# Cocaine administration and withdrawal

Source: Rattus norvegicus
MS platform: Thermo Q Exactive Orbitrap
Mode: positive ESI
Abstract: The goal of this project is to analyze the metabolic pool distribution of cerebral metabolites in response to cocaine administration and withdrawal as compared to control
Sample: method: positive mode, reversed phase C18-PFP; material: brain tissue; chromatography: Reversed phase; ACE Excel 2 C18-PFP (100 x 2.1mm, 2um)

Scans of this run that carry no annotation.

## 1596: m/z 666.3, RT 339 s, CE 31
M/Z,RelativeIntensity
216.8,9
288.2,10
288.9,68
361.0,18
369.2,13
370.3,13
431.3,18
432.9,28
504.5,16
505.2,9
576.4,8
577.1,10
648.3,11
649.1,100

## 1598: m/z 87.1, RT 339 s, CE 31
M/Z,RelativeIntensity
55.1,100
57.1,9
69.1,53

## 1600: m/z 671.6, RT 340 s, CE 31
M/Z,RelativeIntensity
291.0,32
294.3,21
301.4,89
302.3,66
304.5,26
362.1,37
434.4,29
436.6,46
599.5,97
600.5,25
601.8,28
624.1,22
652.7,100
653.3,63

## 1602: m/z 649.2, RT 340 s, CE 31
M/Z,RelativeIntensity
279.3,13
308.4,12
321.3,19
337.4,10
395.1,13
526.4,11
603.3,13
615.9,10
617.3,22
618.5,16
630.7,14
631.8,17
632.7,22
647.5,100

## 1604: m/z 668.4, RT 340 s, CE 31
M/Z,RelativeIntensity
216.8,7
288.2,5
289.0,38
289.9,25
360.0,4
361.0,15
362.0,12
433.1,13
433.9,19
504.8,6
505.8,20
578.0,11
649.4,16
650.1,100

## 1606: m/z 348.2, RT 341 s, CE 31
M/Z,RelativeIntensity
223.0,3
297.3,2
315.1,2
329.1,4
331.0,100

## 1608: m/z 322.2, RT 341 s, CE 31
M/Z,RelativeIntensity
121.2,4
135.1,3
161.1,4
167.1,3
177.2,3
207.2,6
217.2,3
221.1,11
223.2,4
235.2,4
245.3,3
269.3,10
287.3,14
305.3,100

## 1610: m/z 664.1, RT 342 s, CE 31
M/Z,RelativeIntensity
551.2,26
587.7,8
601.9,9
602.7,19
603.6,19
607.2,100
608.3,12
631.7,19
632.7,21
644.6,18
645.7,29
646.4,13
647.4,18
663.8,14

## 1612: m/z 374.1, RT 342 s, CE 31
M/Z,RelativeIntensity
260.1,16
288.1,15
299.0,21
304.0,17
313.0,30
319.3,21
329.4,17
341.0,100
342.1,21
343.1,44
345.2,26
355.2,55
356.2,51
357.2,70

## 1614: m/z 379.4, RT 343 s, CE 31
M/Z,RelativeIntensity
145.0,17
146.1,3
216.7,10
288.9,26
303.2,3
319.4,10
343.1,5
346.4,17
347.3,5
356.4,3
360.3,7
361.1,100
362.1,15
366.1,3

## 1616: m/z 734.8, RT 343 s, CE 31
M/Z,RelativeIntensity
365.0,38
645.5,66
658.4,43
670.3,62
675.4,40
689.5,35
701.5,89
702.5,52
703.4,51
705.8,37
715.6,100
716.5,78
717.6,64
735.0,34

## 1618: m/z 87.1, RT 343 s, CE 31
M/Z,RelativeIntensity
55.1,100
57.1,8
69.2,48
87.2,2
